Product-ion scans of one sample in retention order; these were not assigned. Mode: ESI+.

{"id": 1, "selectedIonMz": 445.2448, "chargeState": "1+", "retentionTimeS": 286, "mz_array": [181.119, 231.269, 351.283, 399.314, 403.373, 409.424, 427.238, 428.209, 429.177, 437.016], "intensity_array": [14, 18, 20, 34, 19, 19, 92, 100, 41, 15]}

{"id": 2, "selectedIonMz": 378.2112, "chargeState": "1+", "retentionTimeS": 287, "mz_array": [97.128, 99.078, 111.126, 113.118, 115.062, 157.117, 248.128, 360.254, 361.200, 378.207], "intensity_array": [33, 42, 22, 30, 29, 24, 30, 55, 56, 100]}

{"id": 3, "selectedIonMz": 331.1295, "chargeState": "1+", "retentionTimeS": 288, "mz_array": [83.077, 101.141, 175.040, 181.037, 227.060, 231.075, 275.106, 301.222, 313.222, 314.194], "intensity_array": [11, 3, 60, 6, 9, 39, 100, 2, 11, 3]}

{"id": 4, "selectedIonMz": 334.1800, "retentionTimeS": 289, "mz_array": [97.092, 99.056, 101.020, 113.128, 115.068, 157.120, 171.142, 299.129, 316.258, 317.143], "intensity_array": [23, 29, 25, 20, 25, 28, 21, 24, 66, 100]}

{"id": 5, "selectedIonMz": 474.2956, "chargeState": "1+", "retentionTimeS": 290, "mz_array": [123.059, 227.027, 397.157, 411.284, 414.243, 439.158, 455.369, 456.470, 457.236, 465.659], "intensity_array": [6, 6, 8, 6, 5, 41, 10, 27, 100, 5]}

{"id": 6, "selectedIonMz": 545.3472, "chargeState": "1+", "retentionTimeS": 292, "mz_array": [415.319, 457.242, 478.386, 485.128, 487.385, 510.396, 526.766, 527.369, 528.293, 545.354], "intensity_array": [13, 11, 33, 10, 15, 13, 11, 44, 38, 100]}

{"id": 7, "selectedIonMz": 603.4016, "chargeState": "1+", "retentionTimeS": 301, "mz_array": [258.843, 473.315, 501.520, 510.052, 510.891, 544.341, 545.323, 585.418, 586.407, 594.871], "intensity_array": [2, 3, 3, 75, 13, 3, 100, 7, 4, 15]}

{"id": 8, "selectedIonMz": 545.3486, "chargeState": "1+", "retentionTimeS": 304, "mz_array": [415.244, 455.528, 478.378, 485.217, 487.357, 488.300, 495.410, 510.345, 527.349, 528.295], "intensity_array": [17, 15, 31, 21, 15, 100, 18, 18, 75, 49]}

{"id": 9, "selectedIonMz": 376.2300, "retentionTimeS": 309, "mz_array": [97.044, 99.015, 113.031, 141.107, 157.005, 318.981, 320.093, 341.147, 358.347, 359.185], "intensity_array": [7, 23, 7, 5, 36, 37, 100, 25, 16, 64]}

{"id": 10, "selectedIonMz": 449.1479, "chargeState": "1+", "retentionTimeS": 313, "mz_array": [355.944, 389.280, 393.078, 413.295, 430.310, 431.324, 432.346], "intensity_array": [24, 3, 100, 2, 2, 13, 4]}

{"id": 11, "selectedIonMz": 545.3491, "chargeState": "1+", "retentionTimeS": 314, "mz_array": [415.250, 445.233, 457.329, 478.427, 479.076, 510.371, 527.353, 528.380, 536.361, 545.348], "intensity_array": [13, 19, 11, 39, 16, 14, 52, 31, 43, 100]}

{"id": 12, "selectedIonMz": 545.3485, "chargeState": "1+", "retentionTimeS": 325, "mz_array": [445.080, 478.276, 479.286, 489.367, 510.186, 526.843, 527.558, 528.393, 536.293, 537.085], "intensity_array": [7, 100, 5, 5, 11, 5, 16, 10, 33, 9]}

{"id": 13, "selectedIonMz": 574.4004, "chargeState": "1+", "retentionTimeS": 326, "mz_array": [321.678, 497.261, 507.749, 539.295, 555.453, 556.431, 557.313, 565.181, 565.921, 574.393], "intensity_array": [8, 8, 63, 34, 14, 33, 69, 100, 24, 39]}

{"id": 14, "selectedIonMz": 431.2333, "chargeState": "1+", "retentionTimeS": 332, "mz_array": [263.046, 319.109, 375.171], "intensity_array": [15, 72, 100]}

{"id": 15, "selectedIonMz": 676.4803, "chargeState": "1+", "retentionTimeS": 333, "mz_array": [576.255, 576.971, 616.688, 617.786, 618.434], "intensity_array": [23, 10, 3, 12, 100]}

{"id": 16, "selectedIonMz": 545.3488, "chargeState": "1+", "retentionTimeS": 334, "mz_array": [209.224, 273.316, 372.863, 444.887, 446.427, 459.802, 485.281, 492.263, 527.403, 528.372], "intensity_array": [20, 45, 25, 100, 24, 19, 19, 17, 53, 42]}

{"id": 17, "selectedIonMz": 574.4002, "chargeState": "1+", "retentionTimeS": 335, "mz_array": [444.380, 474.252, 481.061, 512.425, 516.443, 539.313, 555.537, 556.525, 557.350, 565.523], "intensity_array": [10, 15, 25, 13, 9, 46, 10, 37, 100, 30]}

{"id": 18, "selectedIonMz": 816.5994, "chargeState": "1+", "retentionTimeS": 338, "mz_array": [272.292, 723.475, 724.136, 757.652, 758.653], "intensity_array": [8, 41, 18, 14, 100]}

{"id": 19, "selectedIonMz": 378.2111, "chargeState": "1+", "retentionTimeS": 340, "mz_array": [97.044, 99.056, 101.068, 115.043, 141.153, 157.069, 248.194, 322.236, 360.358, 361.222], "intensity_array": [45, 59, 38, 40, 35, 44, 49, 36, 100, 83]}

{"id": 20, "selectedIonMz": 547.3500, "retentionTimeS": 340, "mz_array": [121.974, 133.086, 184.834, 255.862, 272.899, 375.143, 517.370, 533.131], "intensity_array": [60, 92, 71, 66, 70, 100, 62, 78]}

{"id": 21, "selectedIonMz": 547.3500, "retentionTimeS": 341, "mz_array": [417.228, 446.736, 447.345, 459.405, 487.269, 511.401, 528.636, 529.426, 530.415, 547.347], "intensity_array": [7, 9, 7, 5, 15, 6, 10, 34, 21, 100]}

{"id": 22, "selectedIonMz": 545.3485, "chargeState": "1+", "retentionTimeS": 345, "mz_array": [272.333, 273.278, 444.724, 445.447, 446.317, 491.115, 510.207, 527.322, 528.411, 536.240], "intensity_array": [34, 74, 100, 95, 49, 45, 57, 51, 62, 36]}

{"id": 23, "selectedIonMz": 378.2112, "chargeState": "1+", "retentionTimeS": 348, "mz_array": [97.031, 99.052, 113.075, 115.056, 123.102, 157.132, 248.180, 318.172, 360.258, 361.218], "intensity_array": [35, 60, 42, 51, 41, 44, 39, 31, 100, 78]}

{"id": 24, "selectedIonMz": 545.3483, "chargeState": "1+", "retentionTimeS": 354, "mz_array": [183.907, 345.382, 372.397, 415.369, 441.246, 525.726, 527.360, 528.371, 535.958, 540.681], "intensity_array": [15, 16, 18, 31, 17, 25, 100, 61, 21, 19]}

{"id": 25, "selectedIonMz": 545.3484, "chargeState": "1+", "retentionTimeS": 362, "mz_array": [186.116, 369.249, 429.278, 485.183, 499.341, 509.411, 510.418, 526.335, 527.467, 528.379], "intensity_array": [10, 11, 10, 26, 16, 14, 14, 100, 78, 15]}

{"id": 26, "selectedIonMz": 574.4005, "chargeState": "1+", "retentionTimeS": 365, "mz_array": [466.813, 472.723, 481.129, 481.947, 487.469, 507.429, 539.444, 555.569, 556.678, 557.463], "intensity_array": [4, 9, 100, 25, 4, 6, 10, 5, 9, 21]}

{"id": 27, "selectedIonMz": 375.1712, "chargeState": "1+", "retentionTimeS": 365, "mz_array": [263.046, 319.109, 375.171], "intensity_array": [46, 100, 60]}

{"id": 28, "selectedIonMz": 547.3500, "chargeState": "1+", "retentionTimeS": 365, "mz_array": [459.432, 485.425, 487.501, 488.379, 511.684, 529.355, 530.527, 538.489, 541.243, 547.356], "intensity_array": [2, 2, 7, 3, 2, 18, 5, 3, 2, 100]}

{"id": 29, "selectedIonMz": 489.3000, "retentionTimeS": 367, "mz_array": [377.248, 432.324, 433.251, 471.388, 472.348, 473.030], "intensity_array": [2, 8, 25, 11, 100, 3]}

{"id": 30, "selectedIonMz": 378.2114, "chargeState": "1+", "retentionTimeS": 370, "mz_array": [97.107, 99.113, 113.100, 115.107, 123.110, 157.058, 248.072, 322.081, 360.303, 361.219], "intensity_array": [52, 66, 53, 46, 32, 39, 39, 38, 100, 78]}

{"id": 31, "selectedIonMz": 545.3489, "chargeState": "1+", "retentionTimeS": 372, "mz_array": [267.276, 273.279, 355.350, 415.289, 478.583, 487.354, 499.471, 509.534, 527.341, 528.492], "intensity_array": [10, 10, 9, 12, 54, 16, 16, 15, 100, 32]}

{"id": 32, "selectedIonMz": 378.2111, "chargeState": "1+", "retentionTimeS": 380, "mz_array": [97.019, 99.024, 101.127, 113.142, 115.105, 123.083, 157.033, 248.176, 360.359, 361.205], "intensity_array": [42, 39, 23, 36, 52, 48, 33, 32, 100, 81]}

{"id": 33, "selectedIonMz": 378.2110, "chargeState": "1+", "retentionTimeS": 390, "mz_array": [97.136, 99.125, 101.083, 115.051, 123.052, 141.088, 157.053, 248.121, 360.315, 361.229], "intensity_array": [30, 34, 21, 38, 29, 21, 28, 38, 100, 42]}

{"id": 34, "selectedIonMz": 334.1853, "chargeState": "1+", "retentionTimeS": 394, "mz_array": [113.114, 123.079, 141.127, 149.115, 157.137, 169.177, 171.180, 274.220, 316.226, 317.164], "intensity_array": [14, 16, 12, 14, 14, 25, 22, 15, 85, 100]}

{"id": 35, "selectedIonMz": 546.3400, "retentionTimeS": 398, "mz_array": [125.095, 184.092, 185.081, 186.082, 485.418, 486.378, 526.771, 527.441, 528.411, 529.434], "intensity_array": [2, 100, 34, 13, 3, 4, 5, 79, 84, 76]}

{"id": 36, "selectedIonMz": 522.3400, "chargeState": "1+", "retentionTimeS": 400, "mz_array": [104.107, 125.000, 184.073, 185.077, 186.077, 504.333], "intensity_array": [3, 2, 100, 40, 29, 3]}

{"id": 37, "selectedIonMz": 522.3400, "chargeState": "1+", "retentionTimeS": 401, "mz_array": [184.063, 185.068, 186.086, 502.414, 503.459, 504.381, 505.079], "intensity_array": [80, 34, 22, 4, 23, 100, 3]}

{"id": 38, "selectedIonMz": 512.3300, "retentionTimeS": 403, "mz_array": [104.107, 133.086, 184.073, 258.110, 494.323, 512.333], "intensity_array": [80, 2, 96, 5, 17, 100]}

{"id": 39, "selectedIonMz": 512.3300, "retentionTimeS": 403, "mz_array": [184.087, 494.408, 495.410], "intensity_array": [15, 100, 30]}

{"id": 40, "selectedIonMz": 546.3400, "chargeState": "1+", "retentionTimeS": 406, "mz_array": [104.107, 105.110, 184.073, 185.077, 186.077, 527.332, 528.334, 546.344], "intensity_array": [41, 11, 100, 30, 16, 7, 8, 12]}

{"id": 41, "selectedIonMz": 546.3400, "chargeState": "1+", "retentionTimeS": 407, "mz_array": [184.057, 185.067, 527.383, 528.355, 529.377, 546.343], "intensity_array": [24, 8, 100, 39, 4, 4]}

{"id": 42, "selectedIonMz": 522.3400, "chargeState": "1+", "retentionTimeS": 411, "mz_array": [184.089, 185.083, 186.097, 502.472, 503.432, 504.402], "intensity_array": [29, 12, 5, 4, 57, 100]}

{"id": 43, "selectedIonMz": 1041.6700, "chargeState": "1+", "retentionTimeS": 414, "mz_array": [104.107, 105.110, 184.073, 185.077, 502.329, 503.332, 504.335, 520.339, 521.343, 522.345], "intensity_array": [59, 10, 100, 17, 7, 10, 6, 32, 49, 31]}

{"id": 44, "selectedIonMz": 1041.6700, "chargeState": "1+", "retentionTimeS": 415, "mz_array": [502.366, 503.348, 520.438, 521.370, 522.327, 534.359, 535.362, 623.472, 624.487, 625.457], "intensity_array": [12, 14, 85, 100, 33, 6, 8, 31, 51, 19]}

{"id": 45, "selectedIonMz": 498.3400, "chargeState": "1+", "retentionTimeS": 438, "mz_array": [104.107, 184.073, 185.077, 186.077, 480.333], "intensity_array": [4, 100, 41, 31, 3]}

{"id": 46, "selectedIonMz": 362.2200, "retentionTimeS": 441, "mz_array": [97.046, 99.030, 113.054, 157.144, 232.102, 306.372, 327.271, 343.341, 344.281, 345.186], "intensity_array": [17, 17, 12, 14, 8, 9, 13, 9, 28, 100]}

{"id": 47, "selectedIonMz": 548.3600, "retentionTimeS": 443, "mz_array": [184.058, 185.057, 186.111, 528.453, 529.454, 530.430, 531.331], "intensity_array": [30, 10, 3, 3, 85, 100, 6]}

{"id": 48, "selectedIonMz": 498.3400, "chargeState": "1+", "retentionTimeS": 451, "mz_array": [104.107, 105.110, 184.073, 185.077, 186.077, 479.332, 480.334, 498.345], "intensity_array": [38, 12, 100, 34, 18, 5, 7, 16]}

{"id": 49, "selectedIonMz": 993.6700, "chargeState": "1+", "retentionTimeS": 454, "mz_array": [104.107, 105.110, 184.073, 185.077, 186.078, 478.329, 479.332, 496.340, 497.343, 498.345], "intensity_array": [60, 12, 100, 19, 8, 8, 11, 40, 61, 42]}

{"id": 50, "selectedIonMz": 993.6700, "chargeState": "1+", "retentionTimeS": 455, "mz_array": [478.419, 479.378, 480.355, 496.504, 497.355, 498.270, 511.388, 599.521, 600.479, 601.433], "intensity_array": [13, 16, 5, 84, 100, 35, 7, 27, 45, 18]}

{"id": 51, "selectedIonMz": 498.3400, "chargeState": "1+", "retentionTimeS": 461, "mz_array": [104.107, 105.110, 184.073, 185.077, 186.077, 315.279, 480.334, 498.345], "intensity_array": [44, 15, 100, 39, 28, 3, 9, 29]}

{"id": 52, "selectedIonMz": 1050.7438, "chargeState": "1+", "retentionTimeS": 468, "mz_array": [104.107, 184.073, 185.077, 258.110, 504.344, 511.388, 522.355, 523.358, 529.398, 530.402], "intensity_array": [57, 100, 3, 4, 10, 10, 48, 8, 49, 7]}

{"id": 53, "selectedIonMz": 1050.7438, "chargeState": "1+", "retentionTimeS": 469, "mz_array": [504.401, 511.443, 522.381, 528.590, 529.427, 536.433, 543.453, 625.514, 631.739, 632.554], "intensity_array": [14, 14, 99, 5, 100, 7, 7, 43, 3, 40]}

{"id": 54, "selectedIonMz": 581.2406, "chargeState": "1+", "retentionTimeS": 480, "mz_array": [525.249, 526.081], "intensity_array": [100, 52]}

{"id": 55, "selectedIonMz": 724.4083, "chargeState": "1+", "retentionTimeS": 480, "mz_array": [594.394, 625.204, 635.567, 650.503, 663.427, 665.517, 689.538, 706.601, 707.520, 715.889], "intensity_array": [32, 24, 24, 25, 27, 25, 30, 100, 88, 45]}

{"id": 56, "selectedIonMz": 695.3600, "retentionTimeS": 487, "mz_array": [184.128, 307.277, 451.324, 465.380, 607.401, 621.386, 635.536, 637.553, 677.638, 678.533], "intensity_array": [39, 46, 38, 33, 40, 34, 75, 38, 100, 55]}

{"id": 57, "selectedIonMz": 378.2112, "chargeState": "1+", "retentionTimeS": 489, "mz_array": [97.106, 99.037, 111.135, 113.077, 115.079, 141.032, 157.205, 248.217, 360.345, 361.279], "intensity_array": [37, 70, 30, 42, 54, 45, 43, 35, 100, 85]}

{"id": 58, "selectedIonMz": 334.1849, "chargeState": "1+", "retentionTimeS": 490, "mz_array": [101.135, 113.062, 115.092, 149.146, 157.074, 169.101, 171.068, 299.110, 316.202, 317.180], "intensity_array": [25, 20, 18, 22, 15, 30, 36, 15, 70, 100]}

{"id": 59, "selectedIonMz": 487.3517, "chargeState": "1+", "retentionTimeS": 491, "mz_array": [121.102, 181.083, 272.296, 281.067, 315.338, 333.280, 346.333, 375.170, 443.318, 469.404], "intensity_array": [4, 3, 4, 3, 8, 3, 100, 12, 12, 9]}

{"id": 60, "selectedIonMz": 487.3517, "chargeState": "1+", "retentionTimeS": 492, "mz_array": [346.377, 399.297, 426.341, 427.249, 431.217, 443.369, 451.373, 469.370, 470.334], "intensity_array": [20, 2, 2, 3, 9, 5, 2, 100, 7]}

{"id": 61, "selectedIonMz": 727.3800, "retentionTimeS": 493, "mz_array": [369.182, 557.201, 613.267, 669.330, 727.383], "intensity_array": [9, 4, 33, 100, 36]}

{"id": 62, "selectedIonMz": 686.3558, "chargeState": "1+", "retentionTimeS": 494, "mz_array": [123.041, 133.086, 184.073, 189.029, 226.060, 230.093, 245.094, 386.208, 401.207, 571.398], "intensity_array": [10, 19, 52, 7, 12, 21, 26, 100, 74, 8]}

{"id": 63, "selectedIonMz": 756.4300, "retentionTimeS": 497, "mz_array": [133.086, 177.113, 184.073, 222.877, 369.182, 557.205, 613.267, 636.770, 669.330, 756.432], "intensity_array": [14, 4, 13, 4, 8, 4, 43, 5, 100, 14]}

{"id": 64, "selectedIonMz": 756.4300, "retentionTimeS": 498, "mz_array": [635.253, 669.395, 695.564, 721.576, 738.620, 747.387, 748.167], "intensity_array": [3, 100, 2, 2, 5, 13, 3]}

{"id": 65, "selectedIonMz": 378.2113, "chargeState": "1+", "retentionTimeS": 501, "mz_array": [99.056, 113.117, 157.077, 248.197, 318.253, 319.238, 320.168, 359.415, 360.308, 361.250], "intensity_array": [11, 7, 9, 6, 8, 100, 7, 6, 19, 15]}

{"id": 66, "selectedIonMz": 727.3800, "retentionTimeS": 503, "mz_array": [123.040, 181.083, 195.099, 237.110, 369.183, 425.216, 613.269, 667.369, 669.330, 727.383], "intensity_array": [9, 7, 6, 6, 9, 5, 34, 5, 100, 48]}

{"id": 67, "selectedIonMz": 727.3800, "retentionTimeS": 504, "mz_array": [539.394, 597.259, 639.537, 667.429, 669.446, 692.601, 709.535, 710.636], "intensity_array": [3, 7, 2, 5, 100, 2, 6, 3]}

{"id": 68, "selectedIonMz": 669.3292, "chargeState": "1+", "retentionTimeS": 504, "mz_array": [181.026, 227.047, 245.093, 283.109, 313.119, 369.182, 501.142, 557.205, 613.268, 669.329], "intensity_array": [22, 3, 8, 12, 33, 100, 5, 53, 81, 33]}

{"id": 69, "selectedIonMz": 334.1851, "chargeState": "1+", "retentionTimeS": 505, "mz_array": [97.049, 113.076, 123.060, 149.024, 157.121, 169.062, 171.127, 215.040, 316.260, 317.131], "intensity_array": [30, 22, 17, 16, 19, 21, 28, 18, 71, 100]}

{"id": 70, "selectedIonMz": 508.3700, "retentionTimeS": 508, "mz_array": [104.068, 184.067, 378.190, 431.345, 448.329, 449.320, 473.286, 489.363, 490.350, 491.299], "intensity_array": [100, 10, 5, 6, 9, 9, 3, 11, 34, 6]}

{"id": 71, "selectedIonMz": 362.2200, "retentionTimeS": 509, "mz_array": [97.053, 99.006, 101.093, 113.042, 123.074, 157.118, 303.228, 327.149, 344.258, 345.198], "intensity_array": [18, 21, 10, 16, 11, 15, 42, 11, 37, 100]}

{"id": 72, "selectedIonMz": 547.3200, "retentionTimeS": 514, "mz_array": [415.277, 417.318, 433.391, 487.313, 488.527, 489.448, 511.457, 528.757, 529.478, 530.331], "intensity_array": [12, 6, 32, 14, 4, 7, 12, 16, 100, 18]}

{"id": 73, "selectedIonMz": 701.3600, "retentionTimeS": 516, "mz_array": [189.031, 241.062, 245.093, 301.156, 371.198, 401.208, 701.356], "intensity_array": [5, 13, 21, 3, 4, 100, 8]}

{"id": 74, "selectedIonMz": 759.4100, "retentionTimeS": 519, "mz_array": [133.086, 177.112, 184.073, 241.062, 245.093, 283.263, 284.266, 371.196, 401.208, 701.357], "intensity_array": [14, 5, 14, 6, 9, 100, 78, 5, 88, 37]}

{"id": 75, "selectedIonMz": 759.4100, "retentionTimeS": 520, "mz_array": [283.230, 284.241, 701.353, 741.573, 742.575], "intensity_array": [17, 4, 100, 38, 24]}

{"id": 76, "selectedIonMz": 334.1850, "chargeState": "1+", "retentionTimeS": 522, "mz_array": [97.088, 101.133, 109.136, 123.160, 157.103, 169.121, 171.172, 215.129, 316.175, 317.169], "intensity_array": [32, 29, 21, 19, 20, 30, 21, 20, 76, 100]}

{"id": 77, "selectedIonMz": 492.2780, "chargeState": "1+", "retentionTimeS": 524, "mz_array": [111.100, 113.071, 123.121, 362.224, 432.316, 456.542, 457.319, 473.413, 474.394, 475.235], "intensity_array": [11, 11, 11, 34, 18, 13, 18, 44, 100, 72]}

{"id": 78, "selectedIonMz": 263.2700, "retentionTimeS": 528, "mz_array": [132.106, 149.112, 151.156, 203.079, 205.210, 217.198, 221.166, 227.223, 245.215], "intensity_array": [100, 2, 2, 2, 2, 3, 2, 3, 38]}

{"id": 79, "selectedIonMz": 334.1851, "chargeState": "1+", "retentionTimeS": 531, "mz_array": [99.060, 113.060, 149.095, 157.136, 169.215, 171.098, 215.083, 299.191, 316.272, 317.136], "intensity_array": [24, 32, 19, 20, 29, 25, 26, 20, 57, 100]}

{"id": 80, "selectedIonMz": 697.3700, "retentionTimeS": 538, "mz_array": [309.314, 310.298, 509.067, 567.241, 609.466, 637.312, 639.356, 655.139, 679.549, 680.492], "intensity_array": [22, 10, 13, 30, 16, 23, 27, 14, 89, 100]}

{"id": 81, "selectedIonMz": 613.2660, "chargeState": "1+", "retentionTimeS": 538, "mz_array": [181.026, 189.031, 227.046, 245.093, 283.109, 313.119, 369.181, 501.142, 557.205, 613.267], "intensity_array": [9, 5, 6, 9, 12, 100, 26, 8, 67, 26]}

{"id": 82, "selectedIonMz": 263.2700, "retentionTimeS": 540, "mz_array": [95.085, 104.992, 109.101, 123.080, 132.138, 137.096, 245.117, 245.153, 245.190, 245.226], "intensity_array": [3, 13, 4, 3, 100, 3, 5, 9, 3, 10]}

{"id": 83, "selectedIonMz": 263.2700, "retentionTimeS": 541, "mz_array": [132.083, 146.102, 151.190, 203.079, 205.111, 217.185, 235.182, 245.191], "intensity_array": [100, 3, 2, 2, 2, 2, 2, 33]}

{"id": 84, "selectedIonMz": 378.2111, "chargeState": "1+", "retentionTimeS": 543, "mz_array": [97.120, 99.033, 111.103, 115.130, 123.076, 141.070, 157.080, 248.176, 360.247, 361.190], "intensity_array": [31, 53, 28, 52, 35, 27, 46, 37, 82, 100]}

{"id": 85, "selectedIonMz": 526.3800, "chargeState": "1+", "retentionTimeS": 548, "mz_array": [104.107, 105.110, 184.073, 185.077, 186.077, 507.363, 508.366, 526.376], "intensity_array": [39, 12, 100, 36, 21, 5, 11, 23]}

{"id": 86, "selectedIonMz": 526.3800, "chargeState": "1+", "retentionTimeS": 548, "mz_array": [184.102, 185.081, 507.461, 508.387], "intensity_array": [21, 7, 100, 32]}

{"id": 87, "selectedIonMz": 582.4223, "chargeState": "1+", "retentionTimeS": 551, "mz_array": [283.247, 524.391, 565.375], "intensity_array": [17, 59, 100]}

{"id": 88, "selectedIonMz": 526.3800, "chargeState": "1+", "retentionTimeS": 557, "mz_array": [104.107, 105.110, 184.073, 185.077, 186.077, 343.309, 508.366, 526.376], "intensity_array": [44, 13, 100, 43, 29, 2, 15, 33]}

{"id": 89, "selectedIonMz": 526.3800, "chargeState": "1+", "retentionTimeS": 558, "mz_array": [184.079, 185.107, 186.068, 506.560, 507.507, 508.456, 509.441], "intensity_array": [20, 9, 4, 4, 34, 100, 3]}

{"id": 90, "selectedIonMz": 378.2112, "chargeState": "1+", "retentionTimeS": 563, "mz_array": [97.102, 99.074, 101.119, 115.080, 123.139, 157.099, 248.237, 359.432, 360.333, 361.234], "intensity_array": [41, 50, 24, 26, 21, 30, 25, 23, 100, 94]}

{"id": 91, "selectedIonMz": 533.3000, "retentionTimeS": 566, "mz_array": [403.222, 445.367, 473.303, 475.355, 497.506, 498.270, 514.403, 515.454, 516.346, 524.756], "intensity_array": [14, 17, 20, 13, 14, 8, 9, 100, 14, 22]}

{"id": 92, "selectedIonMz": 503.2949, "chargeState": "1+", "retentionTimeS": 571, "mz_array": [371.328, 415.424, 443.286, 445.278, 457.410, 459.508, 467.413, 484.461, 485.418, 486.395], "intensity_array": [6, 11, 10, 8, 7, 6, 34, 7, 100, 22]}

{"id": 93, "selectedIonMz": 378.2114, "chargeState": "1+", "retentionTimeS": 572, "mz_array": [101.094, 109.093, 113.054, 115.140, 123.083, 157.084, 248.144, 343.281, 360.286, 361.243], "intensity_array": [26, 25, 40, 53, 32, 36, 52, 29, 100, 94]}

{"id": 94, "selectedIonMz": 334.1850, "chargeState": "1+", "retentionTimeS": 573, "mz_array": [101.125, 113.116, 115.121, 157.144, 169.154, 171.118, 215.168, 299.226, 316.237, 317.259], "intensity_array": [30, 18, 25, 21, 28, 32, 22, 28, 63, 100]}

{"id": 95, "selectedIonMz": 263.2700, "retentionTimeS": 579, "mz_array": [109.120, 132.134, 135.101, 149.139, 165.121, 189.171, 203.151, 205.139, 217.166, 245.203], "intensity_array": [3, 100, 2, 3, 2, 2, 3, 2, 5, 57]}

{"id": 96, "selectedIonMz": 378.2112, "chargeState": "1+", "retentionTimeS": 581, "mz_array": [97.117, 99.068, 101.123, 111.001, 113.073, 115.012, 157.189, 248.127, 360.379, 361.191], "intensity_array": [39, 57, 33, 30, 42, 39, 47, 28, 100, 80]}

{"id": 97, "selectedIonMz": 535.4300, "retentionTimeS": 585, "mz_array": [357.372, 375.378, 377.326, 391.353, 457.527, 467.409, 485.420, 499.432, 503.418, 517.458], "intensity_array": [5, 11, 7, 9, 7, 15, 19, 19, 16, 100]}

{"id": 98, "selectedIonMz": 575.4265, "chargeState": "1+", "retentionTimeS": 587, "mz_array": [295.199, 297.179, 445.296, 461.358, 515.345, 517.471, 539.432, 556.597, 557.504, 558.328], "intensity_array": [17, 25, 10, 9, 9, 7, 13, 12, 100, 6]}

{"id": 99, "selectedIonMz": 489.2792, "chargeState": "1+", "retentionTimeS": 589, "mz_array": [359.257, 401.298, 429.285, 431.251, 445.376, 453.338, 470.506, 471.349, 472.287, 480.829], "intensity_array": [12, 18, 20, 28, 16, 12, 16, 100, 38, 32]}

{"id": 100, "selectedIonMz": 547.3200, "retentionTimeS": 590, "mz_array": [417.319, 459.340, 487.348, 489.361, 503.297, 511.366, 512.385, 528.575, 529.453, 530.367], "intensity_array": [21, 12, 37, 15, 10, 11, 12, 28, 100, 31]}

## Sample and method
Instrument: LTQ Velos ETD
Method: LC-MS/MS lipidomics positive mode
Run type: pooled QC
Project: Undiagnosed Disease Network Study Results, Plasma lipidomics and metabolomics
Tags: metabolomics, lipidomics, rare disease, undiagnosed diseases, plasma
